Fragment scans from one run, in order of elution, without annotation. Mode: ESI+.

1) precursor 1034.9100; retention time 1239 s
1004.846=1.00
1002.863=0.63
1004.013=0.49
374.283=0.22
444.369=0.18
974.875=0.17
752.776=0.13
1034.914=0.11
974.138=0.10
778.710=0.08
750.690=0.08
820.713=0.08
818.689=0.08
972.696=0.07

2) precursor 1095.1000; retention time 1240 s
1062.956=1.00
1063.911=0.58
1036.859=0.42
1062.010=0.29
967.732=0.20
810.784=0.18
1064.860=0.17
1034.026=0.12
1034.947=0.10
978.939=0.10
1036.167=0.09
968.841=0.08
1032.768=0.07
878.910=0.07

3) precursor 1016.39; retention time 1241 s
983.528=1.00
951.427=0.19
982.842=0.11
887.403=0.09
919.405=0.08
727.421=0.08
965.522=0.06
997.309=0.04
726.509=0.04
901.375=0.04
567.523=0.04
918.796=0.04
599.201=0.03
950.668=0.03

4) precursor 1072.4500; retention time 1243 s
623.156=1.00
773.615=0.97
591.348=0.76
655.306=0.59
1039.631=0.57
622.204=0.56
1040.820=0.51
590.415=0.51
1038.890=0.47
654.186=0.40
815.013=0.37
774.602=0.36
783.105=0.36
813.990=0.33

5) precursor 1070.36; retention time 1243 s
882.688=1.00
1037.846=0.51
883.824=0.34
881.768=0.31
773.537=0.30
1038.973=0.20
1040.107=0.15
1011.603=0.13
909.765=0.12
1009.540=0.12
1053.926=0.11
1025.791=0.10
811.796=0.10
942.900=0.09

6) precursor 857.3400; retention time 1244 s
825.173=1.00
793.295=0.63
538.296=0.41
807.384=0.36
679.260=0.23
697.281=0.22
729.242=0.22
666.261=0.19
839.403=0.18
698.132=0.18
711.358=0.17
570.336=0.16
665.274=0.16
743.207=0.15

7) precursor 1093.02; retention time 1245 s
1062.879=1.00
1060.829=0.65
1061.851=0.37
1032.907=0.15
444.407=0.11
810.759=0.10
374.289=0.10
808.646=0.09
1032.154=0.09
878.766=0.08
836.699=0.07
809.652=0.06
1030.949=0.06
1034.909=0.05

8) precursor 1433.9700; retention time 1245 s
1288.083=1.00
1288.997=0.77
1287.424=0.18
1376.142=0.06
1329.875=0.03
1330.943=0.03
1401.924=0.02
1270.009=0.02
1402.937=0.02
1114.997=0.02
1246.807=0.01
1375.395=0.01
1360.033=0.01
1360.824=0.01

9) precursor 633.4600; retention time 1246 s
615.472=1.00
355.244=0.46
614.654=0.17
394.422=0.15
337.230=0.13
575.547=0.12
608.201=0.10
574.344=0.09
601.333=0.08
573.568=0.07
558.676=0.06
576.683=0.06
257.099=0.06
597.468=0.05

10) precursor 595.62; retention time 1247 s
535.463=1.00
534.590=0.19
536.483=0.13
533.371=0.06
567.286=0.05
577.367=0.04
563.436=0.03
566.308=0.02
549.434=0.02
475.444=0.02
517.289=0.01

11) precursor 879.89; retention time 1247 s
847.705=1.00
848.813=0.59
849.704=0.25
347.297=0.22
803.811=0.20
663.491=0.17
720.541=0.12
692.526=0.12
804.823=0.10
817.609=0.09
752.647=0.08
861.986=0.08
706.712=0.08
818.806=0.06

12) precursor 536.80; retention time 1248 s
509.331=1.00
521.120=0.81
478.489=0.79
324.908=0.59
504.784=0.52
519.656=0.48
520.281=0.46
472.104=0.42
370.003=0.42
427.730=0.40
423.692=0.39
340.809=0.38
488.952=0.38
464.421=0.37

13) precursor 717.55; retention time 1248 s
701.276=1.00
628.109=0.30
644.375=0.27
645.075=0.26
548.328=0.21
637.594=0.17
532.352=0.11
564.263=0.10
580.491=0.08
698.893=0.07
643.686=0.07
700.023=0.06
579.647=0.05
612.210=0.05

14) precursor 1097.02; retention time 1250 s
1063.941=1.00
1064.897=0.50
811.810=0.15
1065.933=0.11
1036.911=0.09
922.750=0.09
1033.902=0.08
1037.882=0.08
1036.000=0.08
812.703=0.06
1034.920=0.06
1063.181=0.06
908.676=0.06
879.824=0.06

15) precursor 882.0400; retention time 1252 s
849.769=1.00
850.731=0.49
694.666=0.25
819.769=0.14
708.528=0.13
754.667=0.12
665.604=0.12
695.598=0.11
821.709=0.11
851.905=0.10
849.040=0.10
863.605=0.10
722.671=0.07
803.778=0.06

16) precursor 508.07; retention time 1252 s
461.967=1.00
492.071=0.89
447.528=0.88
381.172=0.85
495.708=0.78
463.281=0.73
474.930=0.73
493.279=0.73
490.575=0.72
498.365=0.71
476.773=0.69
409.303=0.65
427.112=0.62
276.016=0.60

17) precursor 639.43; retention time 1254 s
607.294=1.00
580.286=0.46
608.366=0.20
565.368=0.16
581.310=0.10
521.366=0.08
566.344=0.05
563.358=0.02
522.479=0.02
547.412=0.02
552.468=0.01

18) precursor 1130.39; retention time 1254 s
831.560=1.00
983.901=0.88
1002.674=0.68
942.101=0.56
1097.961=0.51
1112.475=0.46
1098.898=0.45
832.659=0.41
875.651=0.35
649.292=0.32
857.988=0.31
969.559=0.29
1111.593=0.28
1062.565=0.25

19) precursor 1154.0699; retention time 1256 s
1120.835=1.00
1121.946=0.95
1095.859=0.41
1094.857=0.36
1122.921=0.35
868.836=0.18
1092.003=0.10
869.839=0.10
1123.903=0.08
936.677=0.07
979.636=0.07
1025.694=0.07
1090.932=0.06
850.995=0.06

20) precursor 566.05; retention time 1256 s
503.446=1.00
521.403=0.41
533.453=0.31
504.450=0.31
517.961=0.25
549.933=0.22
522.320=0.17
354.436=0.16
492.308=0.16
501.273=0.15
534.554=0.15
341.246=0.15
457.887=0.14
314.168=0.13

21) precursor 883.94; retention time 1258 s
850.704=1.00
851.723=0.39
695.746=0.24
755.760=0.13
709.580=0.11
694.891=0.08
666.631=0.08
696.637=0.08
754.756=0.07
820.876=0.07
822.836=0.07
852.731=0.06
864.634=0.05
723.509=0.05

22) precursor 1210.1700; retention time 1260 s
1150.897=1.00
1178.966=0.98
1151.874=0.71
1179.887=0.64
1083.819=0.35
1176.753=0.23
1177.822=0.19
1152.895=0.16
1148.906=0.13
926.773=0.12
1149.972=0.11
849.620=0.07
994.758=0.07
1023.651=0.06

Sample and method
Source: Okeania lorea
Acquired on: LTQ Advantage Max spectrometer
Study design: Cyanobacterial samples identified as Okeania lorea were analysed by LC-MS/MS for GNPS molecular networking.
Method: LTQ Advantage Max
Project: Cyanobacteria, Okeania lorea
